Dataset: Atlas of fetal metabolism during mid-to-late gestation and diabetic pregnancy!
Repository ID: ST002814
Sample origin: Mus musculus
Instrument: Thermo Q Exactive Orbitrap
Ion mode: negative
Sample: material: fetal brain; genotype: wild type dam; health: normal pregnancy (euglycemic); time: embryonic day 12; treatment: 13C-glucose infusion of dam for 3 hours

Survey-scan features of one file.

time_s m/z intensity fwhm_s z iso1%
409 247.0492 3.0e4 13 - -
409 210.0322 2.5e4 16 - -
412 377.0003 2.0e5 16 - -
412 387.0763 2.0e5 22 - -
412 181.9644 1.9e5 10 - -
412 391.1075 1.9e5 16 - -
412 385.1140 1.6e5 19 - -
412 369.0144 1.6e5 16 - -
412 399.0930 1.5e5 16 - -
412 395.0106 1.5e5 19 - -
412 322.0935 1.1e5 19 - -
412 376.0646 7.6e4 19 - -
412 320.9997 6.6e4 13 - -
412 177.0390 6.2e4 22 - -
412 229.9955 5.8e4 41 - -
412 201.0696 5.3e4 19 - -
412 377.1283 5.3e4 13 - -
412 376.0039 5.2e4 16 - -
412 182.0208 4.8e4 22 - -
412 431.1019 4.7e4 16 - -
412 375.1127 4.3e4 13 - -
412 274.1763 4.0e4 13 - -
412 384.1177 3.9e4 16 - -
412 179.0179 3.8e4 26 - -
412 331.0702 3.2e4 25 - -
412 209.0653 2.6e4 13 - -
415 381.0706 2.0e5 22 1 15
415 435.1335 1.9e5 16 - -
415 239.0760 1.6e5 22 - -
415 443.1191 9.0e4 19 - -
415 310.0766 7.6e4 19 - -
415 298.0275 7.0e4 16 - -
415 229.0817 6.6e4 28 - -
415 330.0749 5.5e4 43 - -
415 358.1340 5.4e4 13 - -
415 118.0542 4.4e4 13 - -
415 341.0709 4.3e4 46 - -
415 398.0973 3.9e4 13 - -
415 212.0033 3.3e4 13 - -
415 205.0701 3.1e4 22 - -
415 182.9800 3.0e4 57 - -
415 233.0291 2.8e4 13 - -
415 266.0916 2.6e4 29 - -
415 184.9528 2.2e4 48 - -
418 190.0307 2.3e5 22 2 19
418 282.0501 2.2e5 16 - -
418 521.0308 1.5e5 15 - -
418 195.0786 1.3e5 25 - -
418 231.0974 8.7e4 34 - -
418 182.9545 8.4e4 44 - -
418 327.0852 6.3e4 28 - -
418 317.0644 5.8e4 13 - -
418 116.9269 5.8e4 16 - -
418 302.0714 5.6e4 13 - -
418 334.0799 5.4e4 15 - -
418 143.0333 4.8e4 62 - -
418 585.1213 4.8e4 15 - -
418 292.0714 4.2e4 16 - -
421 320.0639 2.1e5 43 - -
421 222.0606 1.4e5 25 - -
421 306.0849 1.2e5 22 - -
421 155.0081 1.2e5 25 - -
421 168.0415 1.0e5 25 - -
421 94.9890 3.0e4 230 - -
421 245.0764 2.9e4 13 - -
421 221.0654 2.5e4 13 - -
424 123.9986 2.7e5 27 - -
424 999.1064 1.6e5 18 - -
424 159.0645 1.1e5 25 - -
424 80.9636 6.6e4 358 - -
424 347.0748 5.7e4 18 - -
427 248.9768 2.5e5 21 - -
427 249.0315 1.8e5 18 - -
427 756.1507 1.0e5 18 - -
427 90.0446 9.5e4 9 - -
427 207.9883 8.4e4 30 - -
427 249.0721 7.2e4 12 - -
427 179.9957 6.5e4 28 - -
427 81.9512 6.5e4 27 - -
427 881.1620 6.2e4 18 - -
427 197.9739 5.9e4 27 - -
427 127.9999 5.3e4 27 - -
427 937.5983 4.5e4 12 - -
427 318.1552 4.3e4 21 - -
427 334.0433 3.9e4 30 - -
427 163.9858 3.6e4 24 - -
430 343.0800 2.3e5 30 - -
430 250.0194 2.2e5 21 - -
430 226.0471 1.4e5 18 - -
430 167.9957 1.2e5 21 - -
430 183.0278 1.1e5 64 - -
430 205.0338 8.0e4 24 - -
430 106.9790 8.0e4 21 - -
430 126.0386 7.9e4 27 - -
430 149.9850 7.7e4 15 - -
430 253.0122 7.2e4 15 - -
430 329.1226 6.2e4 27 - -
430 302.0996 4.4e4 18 - -
430 304.0328 4.2e4 27 - -
430 290.0539 2.9e4 15 - -
